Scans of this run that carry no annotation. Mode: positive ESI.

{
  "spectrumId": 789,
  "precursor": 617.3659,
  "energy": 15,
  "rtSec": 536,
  "peak_mz": [138.0271, 154.9711, 156.9522, 166.0815, 167.0887, 173.1344, 302.7870, 309.9762, 318.9530, 374.9744, 416.2719, 457.0526, 478.9752, 479.4247, 483.6841, 485.2643, 488.4787, 501.1434, 514.3945, 523.9256, 526.4603, 528.7441, 544.1086, 558.0864, 580.6461, 588.3457, 600.6645, 617.3642],
  "y": [117, 138, 311, 126, 192, 222, 156, 144, 222, 192, 108, 180, 245, 114, 120, 180, 305, 258, 162, 180, 120, 108, 102, 317, 186, 126, 108, 1000]
}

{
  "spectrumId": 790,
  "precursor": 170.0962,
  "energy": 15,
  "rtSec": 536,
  "peak_mz": [109.0733, 110.0483, 118.0374, 118.0663, 126.0482, 132.9937, 133.0614, 142.0653, 143.0873, 152.0651, 154.0632],
  "y": [522, 430, 391, 761, 326, 435, 1000, 326, 391, 500, 804]
}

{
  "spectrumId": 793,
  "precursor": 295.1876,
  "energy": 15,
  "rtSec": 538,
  "peak_mz": [100.9060, 107.9266, 107.9390, 112.1330, 121.0566, 125.9977, 131.0317, 144.0795, 146.0585, 154.0445, 159.0949, 164.1929, 176.0742, 192.9287, 199.1234, 209.8405, 216.8857, 218.8998, 224.2439, 227.7840, 227.9838, 229.9001, 247.9805, 252.9643, 254.1060, 260.8177, 271.2322, 290.2979],
  "y": [615, 711, 615, 558, 711, 423, 789, 827, 500, 481, 423, 442, 461, 615, 654, 635, 500, 692, 500, 615, 539, 711, 750, 731, 1000, 692, 635, 731]
}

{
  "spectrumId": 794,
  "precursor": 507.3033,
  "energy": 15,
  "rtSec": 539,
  "peak_mz": [116.0574, 135.1586, 150.9895, 158.9936, 186.0515, 222.9171, 230.8668, 301.0567, 307.2243, 331.1772, 340.3533, 341.2933, 344.9678, 346.9283, 349.0446, 375.1949, 379.8755, 382.3167, 386.9533, 388.3218, 400.3178, 407.6924, 423.3154, 465.8178, 465.8835, 492.1544, 502.7392, 507.3062],
  "y": [160, 114, 145, 103, 103, 124, 98, 140, 109, 129, 103, 134, 243, 119, 103, 103, 103, 103, 114, 109, 145, 160, 134, 145, 109, 119, 243, 1000]
}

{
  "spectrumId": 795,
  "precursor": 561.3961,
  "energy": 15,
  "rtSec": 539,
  "peak_mz": [126.0241, 184.8859, 200.8639, 224.0347, 250.9615, 268.8010, 302.7276, 312.2934, 327.8939, 355.1712, 359.1905, 361.0735, 379.0771, 394.9654, 435.4909, 458.2357, 465.0397, 470.3616, 503.9935, 512.7947, 516.0200, 521.3828, 524.9893, 538.9442, 545.3411, 548.2310, 557.1851, 561.3989],
  "y": [79, 59, 59, 138, 110, 63, 110, 75, 138, 63, 87, 67, 63, 87, 63, 91, 91, 118, 75, 71, 67, 146, 114, 102, 87, 63, 67, 1000]
}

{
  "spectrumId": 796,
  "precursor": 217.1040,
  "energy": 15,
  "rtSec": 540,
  "peak_mz": [116.0582, 122.0956, 128.0594, 133.9267, 143.0748, 147.1044, 150.1088, 158.0727, 161.1004, 170.0967, 175.0978, 175.1134, 177.1401, 187.1263, 200.1221, 202.0810],
  "y": [1000, 487, 410, 424, 513, 872, 1000, 461, 457, 454, 820, 410, 513, 487, 406, 769]
}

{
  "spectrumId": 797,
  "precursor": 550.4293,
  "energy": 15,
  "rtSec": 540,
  "peak_mz": [115.0563, 134.1159, 143.0968, 174.8844, 218.1279, 218.8595, 219.8332, 222.0602, 222.9067, 267.0410, 287.1451, 322.1616, 325.2393, 359.2118, 371.3278, 372.8542, 380.7364, 408.6815, 420.3372, 422.8032, 434.2125, 467.3707, 488.7592, 511.7807, 519.2593, 526.3868, 531.3532, 550.4291],
  "y": [437, 465, 884, 512, 860, 698, 395, 442, 582, 907, 582, 465, 349, 488, 604, 442, 651, 512, 419, 1000, 442, 558, 442, 419, 442, 442, 372, 870]
}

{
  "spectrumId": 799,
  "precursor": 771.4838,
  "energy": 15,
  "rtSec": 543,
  "peak_mz": [125.8769, 281.3424, 295.1442, 331.6555, 347.1658, 384.7642, 407.1031, 420.0403, 447.2076, 454.5192, 476.8620, 505.3179, 529.3718, 544.1383, 551.6922, 572.3464, 592.5182, 605.0516, 630.7823, 633.4635, 651.6515, 664.3080, 671.9138, 673.2158, 674.2190, 699.6680, 762.0596, 771.4825],
  "y": [16, 22, 24, 25, 17, 18, 25, 28, 16, 22, 16, 16, 20, 18, 17, 21, 16, 21, 20, 20, 17, 16, 17, 17, 16, 18, 19, 1000]
}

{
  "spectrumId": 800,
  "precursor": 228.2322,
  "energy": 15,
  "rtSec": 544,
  "peak_mz": [105.0683, 131.0725, 131.1214, 145.1009, 146.0621, 148.0817, 151.0378, 156.0650, 158.0835, 161.0865, 169.1046, 169.1215, 170.0960, 171.0701, 171.1010, 174.1294, 183.0856, 184.1018, 189.1120, 215.1560, 215.8515, 228.2341],
  "y": [166, 201, 271, 175, 199, 394, 140, 131, 210, 647, 192, 192, 166, 140, 166, 122, 175, 184, 271, 227, 236, 1000]
}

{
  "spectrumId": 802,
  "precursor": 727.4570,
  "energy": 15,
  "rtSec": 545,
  "peak_mz": [184.9235, 264.8347, 274.0954, 301.1649, 304.6701, 332.8113, 337.1729, 339.2856, 343.2085, 349.0324, 372.2216, 392.8486, 411.2084, 433.2428, 446.8871, 480.2421, 539.6454, 541.2605, 542.0793, 584.2856, 623.7708, 661.2457, 685.3115, 687.4285, 700.2301, 710.0279, 710.0958, 727.4596],
  "y": [20, 22, 23, 24, 44, 25, 26, 24, 44, 34, 21, 21, 27, 33, 37, 39, 21, 26, 27, 21, 45, 22, 37, 20, 26, 20, 22, 1000]
}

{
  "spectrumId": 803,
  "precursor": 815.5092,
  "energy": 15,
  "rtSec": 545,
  "peak_mz": [156.0424, 166.0820, 194.8065, 216.9245, 220.8641, 294.7850, 308.7480, 338.8394, 370.7851, 418.8210, 420.8101, 513.2169, 530.6943, 531.7048, 549.7698, 558.2628, 593.4412, 596.1155, 718.7345, 723.6358, 729.3967, 739.5035, 772.7237, 775.6546, 779.9035, 782.4688, 790.7191, 815.5021],
  "y": [141, 105, 79, 111, 92, 128, 86, 105, 79, 109, 79, 95, 99, 82, 86, 109, 138, 99, 79, 112, 145, 177, 95, 112, 128, 210, 102, 1000]
}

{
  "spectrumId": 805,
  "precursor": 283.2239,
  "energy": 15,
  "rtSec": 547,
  "peak_mz": [115.0769, 130.1236, 134.0987, 134.1072, 150.0510, 151.8985, 162.8388, 167.8016, 168.1005, 169.0857, 171.1130, 171.8643, 174.8621, 178.8628, 185.1298, 186.0727, 203.0184, 210.9056, 211.1341, 214.1587, 223.8971, 226.9192, 226.9455, 241.8809, 242.9766, 272.8110, 274.1447, 278.1633],
  "y": [483, 472, 1000, 583, 363, 461, 341, 396, 297, 461, 286, 417, 387, 483, 396, 450, 494, 319, 286, 494, 330, 406, 384, 319, 341, 319, 571, 297]
}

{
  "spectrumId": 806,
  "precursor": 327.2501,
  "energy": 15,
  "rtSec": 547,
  "peak_mz": [111.0157, 115.9644, 117.9593, 128.0661, 129.8358, 131.0895, 152.0844, 159.9071, 170.0961, 176.8552, 186.2254, 187.0971, 202.8529, 216.1398, 227.0727, 228.0910, 230.1877, 231.7945, 272.1472, 282.2386, 301.1074, 306.1558, 324.8416, 327.2526],
  "y": [259, 170, 200, 219, 250, 279, 206, 279, 339, 279, 379, 160, 190, 219, 170, 140, 190, 140, 240, 389, 260, 190, 200, 1000]
}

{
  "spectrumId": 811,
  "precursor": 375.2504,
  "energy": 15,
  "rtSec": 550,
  "peak_mz": [101.9161, 124.9432, 124.9918, 145.0679, 156.1169, 189.8960, 212.9546, 228.1638, 230.1486, 241.8380, 245.3021, 251.7797, 278.8326, 290.1229, 292.2099, 297.8713, 309.8174, 314.8010, 327.9184, 333.0825, 336.6548, 341.8315, 342.7083, 342.9792, 357.2730, 367.0157, 370.9325, 375.2499],
  "y": [55, 38, 60, 38, 66, 38, 41, 48, 70, 67, 41, 39, 43, 41, 36, 39, 61, 45, 41, 41, 48, 38, 38, 47, 50, 76, 42, 1000]
}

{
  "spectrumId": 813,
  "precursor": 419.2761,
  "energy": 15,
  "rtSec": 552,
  "peak_mz": [149.0233, 150.0144, 181.0701, 200.8618, 202.0215, 216.8407, 281.1811, 302.8111, 311.1303, 312.8998, 337.9649, 360.2231, 360.7657, 360.9133, 372.2423, 381.1269, 403.9589, 419.2781],
  "y": [26, 32, 45, 41, 35, 30, 32, 33, 43, 28, 67, 46, 35, 54, 33, 35, 35, 1000]
}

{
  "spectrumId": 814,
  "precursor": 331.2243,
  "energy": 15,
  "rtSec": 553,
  "peak_mz": [106.0686, 217.1758, 219.8803, 240.2673, 249.1507, 271.1241, 274.0837, 274.1675, 286.8333, 290.1451, 331.2270],
  "y": [333, 517, 250, 383, 433, 400, 800, 683, 317, 300, 1000]
}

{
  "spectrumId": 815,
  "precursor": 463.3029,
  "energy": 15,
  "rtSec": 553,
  "peak_mz": [101.0553, 117.0701, 128.9516, 137.1302, 199.0940, 200.8637, 213.1443, 221.0407, 225.0594, 253.1673, 277.0840, 327.1025, 351.1217, 407.1031, 408.1173, 444.2065, 450.2917, 463.2979],
  "y": [109, 89, 80, 80, 79, 139, 76, 144, 114, 148, 63, 68, 80, 72, 93, 123, 72, 1000]
}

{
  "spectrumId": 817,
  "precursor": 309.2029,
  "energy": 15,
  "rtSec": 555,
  "peak_mz": [108.8640, 113.9914, 122.1603, 135.1612, 138.9298, 150.0212, 156.0956, 160.0037, 168.1434, 175.7930, 176.1293, 184.8875, 201.8723, 205.1090, 230.2252, 238.0550, 239.1182, 253.1461, 261.1018, 264.1861, 272.7211, 287.9863, 291.3313, 292.7880, 292.9888, 301.3465, 304.0101, 309.1991],
  "y": [385, 449, 397, 487, 423, 526, 474, 526, 824, 500, 423, 410, 526, 359, 487, 359, 372, 526, 500, 526, 756, 359, 423, 474, 513, 1000, 397, 590]
}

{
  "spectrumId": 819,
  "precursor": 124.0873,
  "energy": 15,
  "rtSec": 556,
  "peak_mz": [101.3048, 124.0856, 124.0905],
  "y": [264, 1000, 963]
}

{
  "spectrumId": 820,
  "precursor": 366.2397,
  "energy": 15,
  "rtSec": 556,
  "peak_mz": [109.1012, 117.0741, 136.0849, 184.8907, 192.9726, 197.0098, 201.0753, 227.1199, 230.0770, 238.8819, 256.1281, 263.0805, 276.1799, 283.2746, 289.0481, 292.2246, 304.8493, 307.0520, 324.3214, 324.9848, 325.2126, 325.8302, 326.2624, 326.3968, 333.1660, 351.0936, 363.0612, 366.2397],
  "y": [427, 387, 280, 333, 187, 200, 307, 400, 1000, 240, 200, 493, 813, 253, 520, 227, 280, 547, 387, 387, 267, 253, 467, 200, 280, 200, 253, 493]
}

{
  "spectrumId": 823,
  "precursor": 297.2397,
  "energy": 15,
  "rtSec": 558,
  "peak_mz": [124.0953, 124.1397, 126.1266, 129.0002, 130.0226, 136.0600, 160.0370, 165.9028, 166.8768, 173.0969, 200.9424, 203.0247, 231.9678, 233.8520, 236.1374, 239.1169, 253.2520, 256.8646, 260.2596, 261.9225, 268.0129, 272.1976, 277.1012, 282.1138, 283.9689, 285.1007, 291.9131, 297.2388],
  "y": [337, 328, 271, 281, 262, 328, 309, 581, 309, 300, 318, 346, 365, 290, 337, 365, 328, 740, 393, 300, 253, 290, 365, 300, 309, 337, 262, 1000]
}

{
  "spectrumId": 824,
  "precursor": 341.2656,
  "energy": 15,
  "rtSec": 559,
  "peak_mz": [148.0896, 156.1691, 158.0970, 160.0734, 170.0226, 175.1503, 179.0808, 208.9740, 241.2387, 252.8886, 261.0157, 269.1198, 282.2819, 287.0907, 297.1022, 298.2701, 301.0793, 302.2371, 307.7428, 314.0800, 315.1592, 315.9216, 317.8756, 321.3295, 341.2657],
  "y": [35, 30, 37, 39, 41, 41, 28, 43, 33, 30, 58, 28, 93, 32, 41, 30, 63, 35, 26, 71, 32, 54, 45, 54, 1000]
}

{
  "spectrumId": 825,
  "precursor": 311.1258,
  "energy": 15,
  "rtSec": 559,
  "peak_mz": [115.0563, 115.9651, 117.0563, 129.0679, 133.0202, 160.9738, 177.0851, 181.0700, 185.8887, 188.0770, 190.1459, 197.1132, 204.8119, 236.1436, 251.0692, 267.0073, 268.2690, 269.1396, 273.0871, 301.2389],
  "y": [418, 441, 237, 542, 1000, 525, 763, 254, 627, 254, 390, 322, 271, 441, 254, 458, 475, 237, 237, 322]
}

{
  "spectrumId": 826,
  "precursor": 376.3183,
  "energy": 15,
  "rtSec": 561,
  "peak_mz": [129.0723, 146.0647, 154.9694, 159.8541, 160.9755, 162.9758, 244.0819, 254.1480, 275.1755, 292.1977, 301.1212, 303.1727],
  "y": [303, 1000, 224, 303, 355, 303, 250, 263, 224, 197, 421, 263]
}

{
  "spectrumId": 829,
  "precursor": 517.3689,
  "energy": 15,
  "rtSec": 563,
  "peak_mz": [133.0993, 135.1702, 193.7961, 195.1292, 206.2374, 231.1096, 233.2493, 237.1117, 243.8892, 252.0084, 289.0815, 291.2379, 328.1192, 329.2149, 336.6625, 343.0924, 347.7069, 351.0065, 367.7570, 418.4147, 427.3496, 446.3969, 459.9724, 465.4593, 475.1861, 481.2586, 487.3729, 517.3690],
  "y": [9, 21, 8, 11, 8, 9, 14, 9, 9, 11, 10, 12, 14, 9, 15, 10, 10, 9, 9, 11, 15, 12, 11, 9, 9, 16, 11, 1000]
}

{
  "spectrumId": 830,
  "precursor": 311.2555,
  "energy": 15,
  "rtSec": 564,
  "peak_mz": [111.0433, 119.8763, 133.0733, 136.1387, 137.1023, 151.0543, 164.9278, 169.9940, 173.0970, 173.8022, 176.0562, 178.9077, 227.1543, 230.1292, 253.1755, 266.1495, 270.1074, 276.7617, 303.1003, 311.2540],
  "y": [100, 153, 90, 111, 90, 220, 119, 232, 186, 102, 96, 85, 311, 85, 102, 215, 158, 90, 130, 1000]
}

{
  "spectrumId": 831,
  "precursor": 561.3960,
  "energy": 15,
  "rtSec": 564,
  "peak_mz": [127.9178, 173.0790, 200.8678, 206.0161, 213.0638, 220.8434, 244.8869, 263.9883, 267.0614, 286.8377, 286.9099, 295.2444, 299.2316, 302.7909, 340.8121, 354.8705, 359.1987, 367.2359, 378.7346, 385.2450, 388.2090, 403.0379, 409.7313, 418.7144, 449.2646, 451.1752, 507.3260, 561.3967],
  "y": [111, 143, 88, 125, 88, 157, 139, 152, 88, 115, 157, 111, 139, 208, 111, 97, 92, 97, 125, 88, 125, 88, 111, 102, 120, 199, 111, 1000]
}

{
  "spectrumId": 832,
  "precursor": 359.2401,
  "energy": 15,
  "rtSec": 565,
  "peak_mz": [121.0945, 164.8885, 172.0378, 176.0042, 182.8932, 213.8824, 226.9648, 255.1791, 259.1642, 291.3657, 300.1473, 309.1442, 315.1384, 327.8304, 340.3575, 359.2385],
  "y": [26, 21, 33, 21, 36, 21, 32, 43, 22, 28, 26, 36, 25, 24, 60, 1000]
}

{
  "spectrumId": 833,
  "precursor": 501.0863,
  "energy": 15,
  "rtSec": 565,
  "peak_mz": [152.0686, 170.9442, 172.9887, 180.8950, 203.8602, 216.9986, 229.0906, 230.8218, 256.1297, 282.8702, 288.6987, 297.2671, 301.2905, 302.8188, 310.0822, 321.1431, 331.6859, 367.2161, 374.3960, 423.4421, 443.7458, 447.6825, 455.3349, 496.4514],
  "y": [543, 886, 743, 829, 771, 629, 400, 514, 600, 972, 829, 1000, 429, 829, 400, 486, 886, 429, 686, 600, 429, 429, 686, 543]
}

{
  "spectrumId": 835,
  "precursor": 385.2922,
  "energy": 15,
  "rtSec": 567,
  "peak_mz": [139.8497, 149.8513, 158.0478, 158.9685, 159.8297, 168.9733, 173.9405, 174.1118, 177.0050, 184.1587, 184.8911, 206.8780, 211.1691, 264.3050, 272.0750, 284.0985, 289.2737, 294.9336, 296.3195, 305.8425, 320.8464, 345.4228, 352.2940, 357.1924, 373.7708, 378.9857, 380.0714, 385.2923],
  "y": [53, 69, 96, 53, 89, 56, 53, 65, 94, 125, 67, 55, 65, 69, 105, 55, 71, 56, 60, 84, 75, 60, 116, 55, 53, 58, 53, 1000]
}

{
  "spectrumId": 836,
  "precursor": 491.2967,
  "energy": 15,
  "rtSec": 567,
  "peak_mz": [135.0036, 149.0432, 149.9439, 154.9711, 156.0352, 182.0538, 184.8903, 191.0270, 200.8587, 213.0119, 214.8505, 217.0792, 223.0215, 223.1129, 236.1827, 257.9621, 288.2297, 327.2330, 349.3466, 351.3473, 377.1457, 378.9938, 386.6699, 391.2803, 405.1899, 421.4908, 448.2914, 491.2966],
  "y": [28, 22, 29, 54, 34, 49, 43, 29, 23, 30, 29, 30, 32, 27, 33, 25, 36, 37, 33, 23, 25, 31, 39, 28, 64, 34, 31, 1000]
}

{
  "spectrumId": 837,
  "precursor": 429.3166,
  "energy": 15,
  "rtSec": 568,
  "peak_mz": [115.0240, 139.1115, 156.9837, 169.0134, 172.9106, 184.8903, 216.0948, 217.8405, 219.8703, 224.0309, 250.8978, 252.1372, 292.9571, 311.2937, 312.2926, 313.0139, 317.1325, 331.7516, 343.0651, 344.8130, 359.2463, 362.2263, 362.8879, 371.3661, 372.7000, 376.1294, 412.3348, 429.3168],
  "y": [59, 38, 70, 40, 40, 40, 57, 135, 57, 148, 43, 62, 38, 699, 86, 78, 40, 59, 105, 49, 43, 94, 51, 84, 73, 46, 49, 1000]
}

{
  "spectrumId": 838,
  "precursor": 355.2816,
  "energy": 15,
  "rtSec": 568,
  "peak_mz": [103.0535, 107.0495, 154.0795, 167.9264, 202.8628, 215.1288, 223.8833, 225.1125, 226.0901, 247.1093, 255.1476, 276.7758, 289.0372, 296.0387, 300.9834, 310.2631, 313.2209, 338.3434, 355.2860],
  "y": [400, 195, 186, 146, 254, 156, 166, 146, 176, 193, 254, 146, 234, 146, 176, 547, 273, 234, 1000]
}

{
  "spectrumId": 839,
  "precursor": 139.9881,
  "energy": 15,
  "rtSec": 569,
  "peak_mz": [139.1004, 140.0980],
  "y": [1000, 865]
}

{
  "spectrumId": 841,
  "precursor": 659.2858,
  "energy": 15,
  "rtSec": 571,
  "peak_mz": [146.0434, 158.9380, 202.8654, 209.7943, 228.8525, 235.8598, 252.8755, 288.9163, 291.7836, 349.7811, 359.3609, 372.3658, 378.7501, 381.8091, 397.8134, 399.0005, 404.8292, 436.7274, 462.7466, 467.9323, 509.5061, 530.1317, 573.7610, 584.7188, 630.8962, 632.5924, 644.5630, 659.2861],
  "y": [23, 15, 16, 15, 21, 17, 15, 15, 14, 19, 14, 19, 22, 16, 15, 23, 20, 16, 17, 14, 20, 14, 14, 17, 22, 17, 15, 1000]
}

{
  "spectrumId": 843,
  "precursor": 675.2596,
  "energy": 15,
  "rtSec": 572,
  "peak_mz": [150.8377, 164.9443, 200.8634, 234.8083, 253.9481, 339.1070, 373.2193, 390.2882, 392.8311, 407.1515, 427.2134, 432.2868, 458.6690, 493.2299, 498.7516, 498.7850, 506.8497, 537.6158, 570.6255, 577.2595, 581.2479, 589.0970, 608.7947, 617.3170, 621.2241, 637.3018, 649.7113, 675.2655],
  "y": [364, 509, 436, 637, 364, 400, 436, 473, 418, 637, 418, 545, 491, 473, 491, 509, 455, 400, 1000, 418, 400, 418, 400, 637, 509, 891, 600, 967]
}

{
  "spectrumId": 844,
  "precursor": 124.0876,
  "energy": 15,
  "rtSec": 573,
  "peak_mz": [124.0854, 124.0903],
  "y": [1000, 528]
}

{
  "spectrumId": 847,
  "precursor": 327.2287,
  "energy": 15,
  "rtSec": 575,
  "peak_mz": [101.1329, 106.1105, 114.1037, 114.9428, 134.0994, 142.1685, 153.1811, 158.1102, 177.0790, 208.8507, 225.7534, 227.8254, 231.1959, 238.8630, 239.1186, 242.7975, 250.7437, 260.0173, 266.1423, 273.0493, 274.8616, 283.1422, 284.8451, 306.7753, 310.1457, 315.2274, 315.2784, 316.8944],
  "y": [537, 615, 507, 880, 702, 492, 522, 537, 1000, 507, 687, 478, 627, 806, 574, 657, 552, 522, 448, 448, 507, 492, 597, 806, 672, 940, 816, 463]
}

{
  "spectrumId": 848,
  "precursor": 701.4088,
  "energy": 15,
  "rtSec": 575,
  "peak_mz": [102.9311, 111.0465, 184.8889, 196.2250, 256.1283, 258.8193, 260.8627, 265.2331, 268.2690, 348.6741, 378.8821, 400.2483, 403.9458, 443.6723, 503.2533, 517.0103, 521.2932, 531.7993, 541.2065, 584.4053, 605.0714, 621.2936, 623.6559, 634.5039, 644.9791, 659.2930, 665.8500, 701.4075],
  "y": [84, 81, 95, 142, 97, 68, 108, 71, 92, 89, 152, 87, 68, 137, 103, 74, 126, 74, 89, 92, 87, 105, 81, 87, 137, 110, 137, 1000]
}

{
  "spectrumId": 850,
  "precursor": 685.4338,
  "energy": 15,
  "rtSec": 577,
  "peak_mz": [156.0422, 200.8691, 208.9785, 216.8343, 228.9980, 232.8102, 240.0014, 286.8609, 300.8236, 327.2307, 327.2883, 341.0213, 346.7858, 370.0404, 396.9959, 422.8927, 429.0910, 460.0129, 467.3831, 480.7600, 537.7020, 614.2025, 616.5102, 639.4957, 662.4017, 670.9465, 681.1282, 685.4324],
  "y": [26, 52, 34, 25, 27, 46, 45, 28, 34, 50, 27, 54, 28, 26, 27, 31, 71, 28, 32, 41, 32, 35, 33, 27, 39, 33, 46, 1000]
}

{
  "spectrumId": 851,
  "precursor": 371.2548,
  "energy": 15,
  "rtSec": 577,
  "peak_mz": [143.9788, 155.0005, 160.1143, 163.0006, 180.0737, 191.9676, 230.0260, 251.0466, 255.2261, 283.2587, 283.2654, 286.1256, 287.1227, 313.1944, 328.2399, 334.2328, 341.1843, 369.1113],
  "y": [298, 404, 298, 851, 681, 489, 340, 298, 1000, 604, 311, 298, 340, 660, 383, 404, 745, 319]
}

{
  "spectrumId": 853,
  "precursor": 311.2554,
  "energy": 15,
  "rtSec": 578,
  "peak_mz": [102.0178, 114.0458, 117.8605, 142.0800, 146.8423, 150.0461, 151.9199, 152.0203, 155.0856, 157.1206, 163.9470, 165.8141, 167.7951, 184.9342, 187.0803, 189.1552, 192.9349, 202.9021, 210.2523, 214.1553, 258.1105, 259.1183, 263.7332, 290.8182, 295.1700, 296.1286, 303.8926, 311.2560],
  "y": [50, 48, 71, 65, 61, 50, 93, 89, 79, 125, 71, 52, 50, 77, 81, 67, 56, 52, 52, 63, 75, 97, 52, 65, 61, 54, 83, 1000]
}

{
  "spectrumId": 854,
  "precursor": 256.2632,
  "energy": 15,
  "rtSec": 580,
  "peak_mz": [115.0540, 128.0488, 129.0688, 131.0891, 135.0952, 148.0324, 158.0456, 158.0964, 170.0938, 175.1067, 187.0994, 193.0616, 199.0677, 207.0951, 211.8619, 229.1459],
  "y": [320, 540, 500, 780, 316, 280, 360, 1000, 440, 320, 440, 720, 360, 600, 420, 320]
}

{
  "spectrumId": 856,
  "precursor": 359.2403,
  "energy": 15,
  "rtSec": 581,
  "peak_mz": [117.0575, 119.0849, 120.0882, 152.0503, 164.9299, 174.0643, 184.8907, 193.1002, 194.0687, 215.0796, 220.0990, 231.1098, 235.1304, 255.1577, 294.8068, 299.2028, 304.1780, 307.1353, 315.1423, 315.1888, 320.3144, 326.6715, 326.9601, 340.3622, 345.1723, 356.9984, 359.2400],
  "y": [40, 66, 27, 29, 29, 37, 40, 24, 47, 25, 25, 62, 42, 39, 32, 25, 40, 34, 30, 47, 84, 34, 44, 37, 76, 44, 1000]
}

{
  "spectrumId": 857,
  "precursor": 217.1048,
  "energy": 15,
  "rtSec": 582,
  "peak_mz": [115.0539, 118.0409, 136.0239, 136.1131, 140.0500, 145.0784, 150.1285, 158.0992, 162.0894, 162.1006, 173.1050, 174.1001, 174.1134, 175.0871, 176.0887, 184.0632, 201.1402, 202.0984, 204.0771],
  "y": [524, 510, 550, 490, 464, 339, 388, 449, 531, 306, 408, 510, 837, 469, 326, 1000, 306, 306, 571]
}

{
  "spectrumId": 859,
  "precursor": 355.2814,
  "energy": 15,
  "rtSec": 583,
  "peak_mz": [114.0948, 116.0735, 148.8714, 148.9819, 151.0749, 163.1820, 165.9499, 185.0241, 192.8135, 197.0835, 217.2588, 220.0000, 225.2604, 228.8869, 239.0847, 251.9762, 275.7443, 291.7489, 307.1840, 309.2994, 311.8527, 312.8251, 315.1433, 332.9149, 341.9842, 342.8008, 351.0522, 355.2810],
  "y": [24, 22, 27, 26, 22, 26, 23, 31, 29, 29, 22, 22, 22, 32, 26, 29, 42, 42, 32, 70, 24, 22, 32, 28, 28, 31, 35, 1000]
}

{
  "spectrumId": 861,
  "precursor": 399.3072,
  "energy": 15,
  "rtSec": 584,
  "peak_mz": [160.1597, 163.1248, 181.1211, 195.1729, 200.8569, 246.8735, 255.1062, 270.0706, 283.2590, 283.2672, 288.1281, 297.1697, 298.2934, 302.0813, 310.3105, 311.2937, 312.3061, 331.4052, 339.1225, 339.2225, 343.0760, 359.1759, 366.1763, 399.3079],
  "y": [78, 65, 118, 78, 69, 61, 78, 176, 350, 435, 90, 106, 90, 94, 78, 78, 127, 61, 139, 61, 90, 159, 73, 1000]
}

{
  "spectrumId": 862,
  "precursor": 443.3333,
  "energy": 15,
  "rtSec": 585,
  "peak_mz": [184.8925, 189.9473, 191.1145, 229.0665, 232.8135, 234.8080, 235.0098, 243.0458, 247.0920, 260.8414, 261.0320, 309.0298, 311.2890, 311.7088, 323.1529, 325.2744, 330.3294, 351.1504, 365.7039, 382.4724, 406.3212, 427.4027, 443.3345],
  "y": [246, 304, 362, 362, 348, 362, 275, 406, 319, 319, 288, 217, 435, 246, 275, 522, 246, 377, 203, 217, 290, 246, 1000]
}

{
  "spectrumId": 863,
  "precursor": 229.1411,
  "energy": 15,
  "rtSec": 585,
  "peak_mz": [104.0485, 106.0667, 107.0528, 107.0587, 130.0574, 145.0678, 146.0994, 148.0842, 149.0806, 151.0996, 158.0960, 171.0928, 173.0929, 175.0965, 175.1325, 186.1081, 187.0564, 187.0963, 196.1036, 198.0866, 200.1131, 201.0447, 216.1730, 229.1393],
  "y": [405, 362, 341, 405, 362, 554, 405, 810, 469, 724, 405, 490, 639, 405, 405, 487, 320, 554, 320, 426, 554, 422, 362, 1000]
}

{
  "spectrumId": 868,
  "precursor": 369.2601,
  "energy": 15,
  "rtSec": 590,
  "peak_mz": [133.0142, 156.0159, 159.0896, 173.0796, 178.9657, 192.9780, 196.9196, 200.8657, 207.0352, 232.0952, 250.0773, 254.2424, 266.9994, 267.0085, 272.3106, 276.1668, 280.0826, 282.2716, 283.2708, 294.8905, 301.2036, 316.0818, 329.9626, 331.2222, 337.3217, 341.1760, 342.0987, 357.1161],
  "y": [268, 428, 268, 286, 750, 571, 319, 518, 375, 303, 268, 250, 809, 344, 518, 268, 268, 250, 303, 375, 339, 357, 322, 357, 250, 322, 1000, 804]
}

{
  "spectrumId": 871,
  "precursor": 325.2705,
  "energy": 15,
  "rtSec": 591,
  "peak_mz": [102.0781, 107.0891, 107.1400, 119.0843, 124.9401, 127.0166, 137.0789, 155.9729, 160.0872, 160.1029, 164.2138, 180.1107, 189.0985, 194.7971, 200.8587, 209.1076, 223.7433, 246.1258, 252.7393, 267.0229, 267.2660, 268.0344, 288.1875, 289.0814, 294.1096, 306.9913, 311.0539, 325.2702],
  "y": [158, 119, 201, 125, 85, 128, 97, 100, 122, 94, 119, 88, 88, 100, 97, 176, 204, 100, 91, 179, 122, 100, 94, 103, 119, 109, 100, 1000]
}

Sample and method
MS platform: Waters SYNAPT G2-S
